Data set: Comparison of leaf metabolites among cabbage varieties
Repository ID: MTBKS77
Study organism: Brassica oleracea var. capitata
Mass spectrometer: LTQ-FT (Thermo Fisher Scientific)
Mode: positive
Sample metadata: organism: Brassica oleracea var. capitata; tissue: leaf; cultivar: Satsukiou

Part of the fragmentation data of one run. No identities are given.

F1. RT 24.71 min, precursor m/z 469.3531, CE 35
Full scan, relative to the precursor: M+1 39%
Mass	rel_int
451.309	999
459.679	771
340.320	437
419.710	328
436.761	276
440.816	243
431.169	225
428.009	220
399.762	209
423.942	202
339.068	195
377.372	180
315.983	173
423.237	157
168.051	149
314.254	140
425.347	139
420.933	132

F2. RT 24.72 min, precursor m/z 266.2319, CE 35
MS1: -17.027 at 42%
Mass	rel_int
238.018	999
202.054	636
251.106	272
249.108	131
167.109	97
250.169	91
166.086	72

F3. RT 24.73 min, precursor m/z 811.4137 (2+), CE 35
Mass	rel_int
737.062	999
736.361	468
680.505	397
788.203	235
679.830	216
793.451	151
1164.491	150
1165.542	141
666.061	135
723.108	123
1222.559	70
722.365	64
1221.586	62
1065.558	61
801.805	59
788.909	59
727.634	46
994.444	45

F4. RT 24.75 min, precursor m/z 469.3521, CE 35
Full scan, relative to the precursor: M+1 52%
Mass	rel_int
451.056	999
412.748	415
459.703	381
452.265	335
308.006	319
344.991	301
430.439	276
246.225	241
314.966	219
454.187	202
434.223	199
319.926	186
357.228	174
390.909	170
346.384	166
405.965	156
197.144	137
285.332	133

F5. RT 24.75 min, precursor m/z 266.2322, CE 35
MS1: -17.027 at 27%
Mass	rel_int
238.026	999
202.020	599
249.229	403
251.008	204
174.191	98
166.178	96
250.085	83
138.042	61
238.958	46
222.986	40

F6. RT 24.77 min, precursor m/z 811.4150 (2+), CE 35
Mass	rel_int
736.671	999
680.064	461
737.604	167
788.097	145
1164.653	142
1165.626	114
722.630	97
680.998	81
1065.499	75
666.468	65
793.667	63
1222.699	61
665.811	50
1066.604	50
801.759	50
1221.589	47
728.039	47

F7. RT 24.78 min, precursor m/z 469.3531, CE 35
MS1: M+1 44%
Mass	rel_int
450.689	999
428.409	797
346.074	484
329.068	363
433.410	350
423.129	345
452.322	323
409.238	314
284.113	313
338.190	275
439.528	265
321.194	264
451.541	216
339.905	213
342.131	189
261.029	183
193.170	180
367.205	165

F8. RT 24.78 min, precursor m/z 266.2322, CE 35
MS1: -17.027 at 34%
Mass	rel_int
238.049	999
202.063	491
251.170	189
249.159	131
166.030	66
174.065	62
166.958	55
222.908	49
248.280	43

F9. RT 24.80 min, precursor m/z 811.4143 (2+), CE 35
Mass	rel_int
736.585	999
680.107	490
737.479	205
788.140	167
1164.537	142
666.096	137
1165.550	127
681.054	88
722.395	74
788.952	70
723.181	66
1065.469	64
793.242	51
1166.522	49
994.426	46
794.058	46
1066.520	45
727.664	45

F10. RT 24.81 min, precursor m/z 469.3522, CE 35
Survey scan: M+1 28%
Mass	rel_int
416.997	999
406.133	878
409.834	825
412.912	783
451.160	660
393.039	482
453.965	471
323.290	470
432.899	422
437.133	384
440.707	363
438.166	309
376.855	300
459.811	299
346.231	291
371.187	287
452.531	279
316.267	261

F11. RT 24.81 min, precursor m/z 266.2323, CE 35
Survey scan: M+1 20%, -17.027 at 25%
Mass	rel_int
238.039	999
202.047	486
249.047	397
251.032	274
250.092	133
166.122	105
248.310	98
167.087	96
223.052	58

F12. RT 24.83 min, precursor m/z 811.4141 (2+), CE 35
Mass	rel_int
736.641	999
680.156	436
737.506	222
788.534	151
1164.621	142
681.006	131
666.104	123
1165.593	114
722.718	105
794.054	72
1222.596	65
1065.528	61
787.844	57
1066.533	57
801.764	55
793.263	54
727.751	52
1221.597	47

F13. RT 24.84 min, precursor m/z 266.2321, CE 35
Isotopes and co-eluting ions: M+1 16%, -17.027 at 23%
Mass	rel_int
237.967	999
202.042	448
251.087	189
166.139	150
249.152	100
174.121	90
250.243	63

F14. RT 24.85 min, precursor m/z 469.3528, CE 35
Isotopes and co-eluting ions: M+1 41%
Mass	rel_int
395.058	999
398.928	702
388.407	673
386.221	654
341.304	549
450.983	417
306.927	390
412.889	356
411.360	348
422.870	318
360.318	310
370.800	305
416.187	303
424.312	302
214.181	276
221.133	273
406.165	266
425.174	254

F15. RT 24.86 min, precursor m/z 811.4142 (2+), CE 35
Mass	rel_int
736.694	999
680.127	429
737.546	171
788.165	133
1164.480	126
1165.586	119
722.703	115
666.167	109
680.976	101
1065.493	70
728.133	53
793.224	52
1066.510	51
1222.610	49
794.132	48
801.742	47
788.930	47
1221.606	43

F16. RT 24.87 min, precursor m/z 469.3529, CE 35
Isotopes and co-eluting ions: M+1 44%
Mass	rel_int
451.237	999
395.239	689
433.248	628
200.970	430
287.333	368
371.142	288
454.289	220
408.833	216
183.968	191
169.110	175
245.236	166
422.920	159
337.846	149
441.339	131
415.277	125
414.335	113
427.343	108
453.089	102

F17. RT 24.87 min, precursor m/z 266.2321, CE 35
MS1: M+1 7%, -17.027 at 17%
Mass	rel_int
237.983	999
202.016	525
251.028	201
249.094	153
166.082	138
174.120	90
250.074	86
167.178	66

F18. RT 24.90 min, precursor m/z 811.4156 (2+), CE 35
Mass	rel_int
736.603	999
680.081	481
737.466	187
788.116	165
1164.569	158
722.713	130
666.111	114
1165.609	91
793.247	78
1065.553	74
680.895	74
1221.643	57
1066.555	46
1222.611	43
788.920	42
727.780	42

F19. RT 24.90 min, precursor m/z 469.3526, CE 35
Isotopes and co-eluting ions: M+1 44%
Mass	rel_int
451.154	999
433.456	855
441.246	738
390.433	711
425.273	600
423.320	496
426.313	479
452.162	401
275.081	399
323.333	397
348.275	384
421.973	315
342.790	302
409.438	298
356.917	277
244.888	276
320.896	252
412.842	251

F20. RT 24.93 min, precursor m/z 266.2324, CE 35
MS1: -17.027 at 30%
Mass	rel_int
237.935	999
202.080	699
249.161	239
250.901	224
166.078	116
167.070	114
248.153	98
238.975	73
174.067	46
230.137	45
195.177	42

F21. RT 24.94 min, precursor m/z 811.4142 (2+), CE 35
Mass	rel_int
737.124	999
736.309	898
680.078	727
1164.517	262
788.537	216
1165.541	190
722.714	179
681.011	124
666.520	122
787.810	122
1065.440	100
1221.530	92
793.951	86
801.686	86
665.762	84
1222.535	75
793.273	73
1066.436	67

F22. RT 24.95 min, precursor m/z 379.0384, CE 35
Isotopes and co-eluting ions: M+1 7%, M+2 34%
Mass	rel_int
311.014	999
310.131	379

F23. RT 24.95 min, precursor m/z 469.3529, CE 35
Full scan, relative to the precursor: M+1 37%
Mass	rel_int
451.226	999
433.391	638
460.474	555
275.031	449
389.962	336
201.935	310
340.732	299
377.320	227
268.033	225
426.517	186
269.278	176
258.175	175
421.107	170
413.069	164
428.131	158
320.105	148
440.958	138
280.998	137

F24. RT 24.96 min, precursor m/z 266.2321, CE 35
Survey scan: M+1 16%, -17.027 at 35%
Mass	rel_int
238.042	999
202.078	599
250.992	289
166.022	143
250.026	115
174.051	74
167.149	62
249.143	57

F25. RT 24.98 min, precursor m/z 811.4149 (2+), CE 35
Mass	rel_int
736.599	999
680.082	489
737.435	164
1164.518	146
788.547	145
666.052	136
1165.605	106
723.097	80
787.788	79
680.890	70
793.186	68
1065.505	65
1221.680	60
722.354	52
727.802	46
1222.634	40

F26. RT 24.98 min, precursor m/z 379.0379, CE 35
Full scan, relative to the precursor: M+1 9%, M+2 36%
Mass	rel_int
310.976	999
310.011	322

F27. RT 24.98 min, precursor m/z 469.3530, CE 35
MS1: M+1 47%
Mass	rel_int
451.111	999
388.733	767
433.354	572
276.163	549
460.125	478
442.264	351
364.832	313
452.128	309
258.196	301
293.268	291
426.176	258
424.197	257
371.237	253
415.160	251
377.007	250
201.222	246
423.484	241
389.411	215

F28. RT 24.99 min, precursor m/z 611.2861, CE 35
Mass	rel_int
398.245	999
449.264	929
448.371	507
397.247	425
578.229	311
450.358	176
399.229	173
195.103	141
437.198	122
366.236	111
369.248	108
579.315	77
236.157	68
196.145	60
365.250	58
368.291	54
593.297	49
436.223	44

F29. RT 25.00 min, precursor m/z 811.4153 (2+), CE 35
Mass	rel_int
736.685	999
680.452	290
737.529	199
679.838	193
788.148	192
1164.516	152
666.095	118
1165.596	118
722.640	96
793.277	67
793.991	64
1065.518	58
1222.573	50
801.731	43
789.020	42
1221.562	41

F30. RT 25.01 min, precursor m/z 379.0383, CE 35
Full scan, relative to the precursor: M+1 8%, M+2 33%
Mass	rel_int
311.048	999
309.971	297

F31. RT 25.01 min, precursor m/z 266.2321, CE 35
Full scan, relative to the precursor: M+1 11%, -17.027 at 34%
Mass	rel_int
238.001	999
202.013	498
249.219	231
251.043	215
165.993	135
250.241	119
174.090	65
167.099	62

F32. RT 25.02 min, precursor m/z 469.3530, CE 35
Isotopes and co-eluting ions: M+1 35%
Mass	rel_int
433.043	999
451.058	891
389.273	300
363.336	225
411.450	213
423.970	189
407.825	180
405.949	158
392.004	127
275.229	125
381.774	108
336.795	101
285.112	99
435.196	95
409.164	94
345.251	87
201.041	86
379.056	82

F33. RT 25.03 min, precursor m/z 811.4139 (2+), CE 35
Mass	rel_int
736.643	999
680.087	448
788.142	167
1164.536	158
737.505	137
666.128	128
680.988	110
1165.584	103
723.073	81
794.037	69
722.350	68
1221.565	67
1065.530	66
801.761	64
793.192	58
788.986	47
1066.646	46
1222.520	45

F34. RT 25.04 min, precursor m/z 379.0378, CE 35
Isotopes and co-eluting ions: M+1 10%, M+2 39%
Mass	rel_int
310.969	999
310.068	407

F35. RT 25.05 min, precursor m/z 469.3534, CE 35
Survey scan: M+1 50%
Mass	rel_int
451.355	999
423.397	714
202.049	572
434.405	399
437.286	372
433.198	349
453.651	335
379.152	222
292.354	205
452.046	198
460.770	188
450.749	148
412.976	143
184.126	130
322.372	127
320.775	118
358.344	113
353.032	112

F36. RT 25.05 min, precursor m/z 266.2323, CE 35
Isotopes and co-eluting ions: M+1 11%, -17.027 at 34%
Mass	rel_int
237.951	999
201.979	685
251.066	374
166.065	173
249.192	121
174.107	89
167.056	84
250.021	53

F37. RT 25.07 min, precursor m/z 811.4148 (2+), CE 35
Mass	rel_int
736.574	999
680.105	538
788.169	183
737.448	176
1164.547	162
722.720	132
666.025	116
1165.600	107
1065.453	78
793.140	72
681.089	62
1221.648	59
801.717	58
1066.542	54
1222.642	54
727.723	50
793.967	42

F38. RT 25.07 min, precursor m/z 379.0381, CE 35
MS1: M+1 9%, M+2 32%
Mass	rel_int
310.987	999
310.009	325

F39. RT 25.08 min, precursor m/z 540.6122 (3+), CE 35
Mass	rel_int
735.839	999
524.437	895
496.559	724
523.091	715
472.142	686
451.559	603
441.613	439
466.173	400
531.312	379
411.384	363
494.210	291
430.407	277
808.521	250
377.881	229
522.443	221
337.519	204
312.146	183
268.960	175

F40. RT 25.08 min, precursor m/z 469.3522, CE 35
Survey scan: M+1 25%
Mass	rel_int
453.906	999
412.479	858
451.337	654
371.302	592
383.224	583
433.182	399
413.306	363
447.761	338
449.018	324
340.168	290
396.327	234
410.275	217
454.884	213
403.286	180
411.077	179
326.787	159
424.833	155
230.912	154

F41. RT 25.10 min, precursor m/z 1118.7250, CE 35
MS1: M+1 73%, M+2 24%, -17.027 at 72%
Mass	rel_int
1056.264	999
902.333	836
1064.737	820
667.546	455
956.566	414

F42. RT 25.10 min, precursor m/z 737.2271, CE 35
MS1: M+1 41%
Mass	rel_int
369.122	999
351.081	128
207.153	109

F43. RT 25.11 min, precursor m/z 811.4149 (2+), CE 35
Mass	rel_int
736.627	999
680.507	347
737.471	247
679.796	202
788.085	184
1164.584	132
1165.593	122
722.639	117
666.189	114
793.731	80
1065.549	68
1221.655	63
1066.595	51
801.852	48
1222.628	41

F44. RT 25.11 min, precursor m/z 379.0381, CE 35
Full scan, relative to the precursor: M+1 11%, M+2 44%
Mass	rel_int
311.065	999
310.001	291

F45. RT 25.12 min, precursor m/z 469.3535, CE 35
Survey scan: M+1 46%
Mass	rel_int
451.260	999
331.365	732
433.453	703
407.164	591
425.405	492
328.250	398
441.076	393
394.814	343
412.911	295
377.137	253
366.211	230
366.895	205
305.287	195
397.358	195
332.354	188
393.208	177
357.189	175
411.161	172

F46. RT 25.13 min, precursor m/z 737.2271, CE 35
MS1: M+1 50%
Mass	rel_int
369.063	999
207.169	119
351.050	114

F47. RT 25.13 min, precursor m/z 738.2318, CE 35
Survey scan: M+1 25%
Mass	rel_int
369.100	999
370.072	907
207.131	180
208.176	97
352.105	86
292.205	54
291.073	49
350.972	43
612.221	42

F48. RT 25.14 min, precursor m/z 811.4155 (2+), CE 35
Mass	rel_int
736.997	999
680.114	727
736.344	667
788.157	323
1164.518	202
1165.603	153
680.997	152
722.676	150
666.408	106
665.791	103
1222.585	97
1065.427	95
793.791	85
1221.551	71
789.100	71
994.425	70
801.763	69
1066.574	61

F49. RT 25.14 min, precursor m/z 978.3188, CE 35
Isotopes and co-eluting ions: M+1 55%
Mass	rel_int
960.630	999
913.303	991
959.476	786
832.059	700
667.453	646
910.233	614
945.669	468
603.638	461
949.361	436
879.228	403
831.163	388
891.165	373
558.389	361
797.468	347
283.169	310
706.552	310
738.476	293
826.500	262

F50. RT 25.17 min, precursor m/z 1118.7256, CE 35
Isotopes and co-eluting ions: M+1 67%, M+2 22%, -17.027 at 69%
Mass	rel_int
486.107	999
987.270	476
1052.407	278

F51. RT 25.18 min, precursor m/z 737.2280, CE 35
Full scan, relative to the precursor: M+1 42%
Mass	rel_int
369.028	999
351.127	140
207.081	125

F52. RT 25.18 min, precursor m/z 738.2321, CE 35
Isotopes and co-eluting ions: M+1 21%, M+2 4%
Mass	rel_int
369.104	999
370.064	872
207.066	149
351.084	132
352.142	105
208.111	86

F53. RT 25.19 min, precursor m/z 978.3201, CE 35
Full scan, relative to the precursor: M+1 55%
Mass	rel_int
736.907	999
669.165	962
815.136	921
831.441	771
958.714	530
792.280	417
812.516	414
662.457	378
934.319	341
687.495	326
351.258	320
798.146	298
422.938	222
959.808	220
815.789	218
773.140	211
369.341	208
783.579	207

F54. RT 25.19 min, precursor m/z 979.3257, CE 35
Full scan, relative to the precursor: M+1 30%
Mass	rel_int
875.228	999
915.314	718
947.528	574
849.039	483
369.239	450
944.281	421
847.743	351
455.184	316
736.758	239
951.419	237
782.262	233
708.486	201
762.509	193
817.335	179
785.392	170
621.573	155
723.556	139
870.237	134

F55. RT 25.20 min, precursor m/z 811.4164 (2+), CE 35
Mass	rel_int
737.027	999
736.333	812
680.112	699
788.130	292
666.083	215
1164.489	203
1165.588	185
722.758	183
681.048	131
793.891	111
1221.677	103
1065.514	89
1066.569	83
727.599	82
793.102	68
994.433	67
1222.688	65
728.646	57

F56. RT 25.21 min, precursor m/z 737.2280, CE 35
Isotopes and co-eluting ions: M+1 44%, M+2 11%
Mass	rel_int
369.104	999
207.188	158
351.120	125

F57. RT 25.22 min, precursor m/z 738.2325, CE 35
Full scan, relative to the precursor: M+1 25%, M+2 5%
Mass	rel_int
369.013	999
370.033	994
207.097	202
351.036	168
352.187	126
208.122	117

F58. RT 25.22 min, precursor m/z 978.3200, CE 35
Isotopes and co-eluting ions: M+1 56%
Mass	rel_int
933.671	999
736.708	908
778.941	839
959.133	747
300.069	582
535.121	547
375.213	523
861.684	424
769.417	415
860.871	401
913.362	346
541.579	318
369.264	304
670.173	281
727.463	258
890.437	234
783.405	205
915.439	200

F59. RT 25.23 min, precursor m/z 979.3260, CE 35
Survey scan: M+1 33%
Mass	rel_int
738.177	999
888.896	577
867.110	463
688.310	451
816.644	338
736.011	327
897.604	309
602.655	286
960.362	269
929.546	262
961.251	224
808.571	200
568.994	193
600.631	190
915.495	165
755.905	165
699.553	134
745.907	83

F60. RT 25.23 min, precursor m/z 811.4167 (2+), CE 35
Mass	rel_int
736.584	999
680.072	501
788.096	197
737.393	154
1164.550	151
722.655	125
666.074	124
1165.561	88
1065.449	75
680.893	75
793.597	71
1221.554	63
1222.611	52
788.932	50
1066.528	49
801.757	41

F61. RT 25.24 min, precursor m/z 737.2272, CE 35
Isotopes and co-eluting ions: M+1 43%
Mass	rel_int
369.018	999
207.184	143
351.221	103

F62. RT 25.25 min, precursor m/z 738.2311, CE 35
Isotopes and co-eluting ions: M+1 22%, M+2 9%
Mass	rel_int
369.031	999
370.164	844
208.108	166
207.117	146
351.163	118
352.057	79
723.797	72
292.277	72
291.112	53

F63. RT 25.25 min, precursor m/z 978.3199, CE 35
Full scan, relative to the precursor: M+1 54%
Mass	rel_int
931.069	999
884.289	669
932.135	622
798.127	580
959.317	554
927.685	492
945.507	468
890.394	461
523.913	450
960.092	412
841.239	384
828.200	372
803.952	365
369.426	345
742.216	330
448.424	322
831.142	308
846.359	288

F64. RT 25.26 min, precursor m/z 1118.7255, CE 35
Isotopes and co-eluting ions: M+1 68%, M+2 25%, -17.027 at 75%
Mass	rel_int
894.343	999
633.547	863
938.376	721
346.099	345
862.101	210
722.327	149

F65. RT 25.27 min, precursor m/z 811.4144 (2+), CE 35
Mass	rel_int
736.626	999
680.487	393
679.808	234
788.181	207
737.460	196
1164.642	153
723.082	135
666.105	131
1165.570	127
793.271	74
1065.524	63
801.837	62
1221.567	59
1222.627	57
793.997	56
722.408	55
1066.552	47
788.971	45

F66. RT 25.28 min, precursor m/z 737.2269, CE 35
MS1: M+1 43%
Mass	rel_int
369.111	999
351.074	148
207.159	131

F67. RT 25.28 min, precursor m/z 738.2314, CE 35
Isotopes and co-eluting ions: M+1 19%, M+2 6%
Mass	rel_int
369.121	999
370.093	827
207.050	201
351.963	142
351.052	139
681.133	91
208.162	75
558.055	62
597.262	45

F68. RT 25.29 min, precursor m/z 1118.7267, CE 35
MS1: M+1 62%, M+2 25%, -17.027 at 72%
Mass	rel_int
894.503	999
817.652	959
1086.066	605
988.563	534
692.633	472
1007.729	353
1100.133	182
851.751	159
513.364	146

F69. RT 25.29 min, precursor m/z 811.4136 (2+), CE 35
Mass	rel_int
736.410	999
737.026	856
680.085	753
788.099	314
1164.529	272
722.665	195
1165.576	156
1065.517	121
1221.608	114
666.588	113
793.184	110
801.710	107
681.094	100
665.841	97
1222.613	74
794.109	72
788.888	70
994.388	68

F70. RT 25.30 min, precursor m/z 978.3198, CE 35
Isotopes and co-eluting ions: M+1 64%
Mass	rel_int
921.647	999
821.705	978
667.359	814
919.831	796
900.459	642
814.795	516
941.427	496
605.437	410
599.045	381
959.412	369
798.242	362
767.235	338
712.470	325
469.672	289
864.961	270
511.037	253
848.134	219
797.368	202

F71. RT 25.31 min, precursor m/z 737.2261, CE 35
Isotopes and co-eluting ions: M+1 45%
Mass	rel_int
369.086	999
207.101	152
351.157	131

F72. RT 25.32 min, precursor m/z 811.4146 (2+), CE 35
Mass	rel_int
736.625	999
680.174	479
737.446	210
1165.577	152
788.612	152
1164.594	134
722.864	124
787.838	107
666.503	99
793.311	97
681.069	80
801.931	77
1222.579	76
665.805	64
1065.503	62
1221.574	47
994.465	44
1166.512	43

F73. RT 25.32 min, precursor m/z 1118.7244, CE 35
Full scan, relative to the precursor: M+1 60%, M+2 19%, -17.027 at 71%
Mass	rel_int
956.423	999
1103.935	672
794.064	567
905.681	299
1100.631	230
925.789	93

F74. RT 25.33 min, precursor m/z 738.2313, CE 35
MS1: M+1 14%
Mass	rel_int
369.050	999
370.050	819
352.024	165
351.063	122
207.043	122
701.914	82
596.317	70
597.110	57
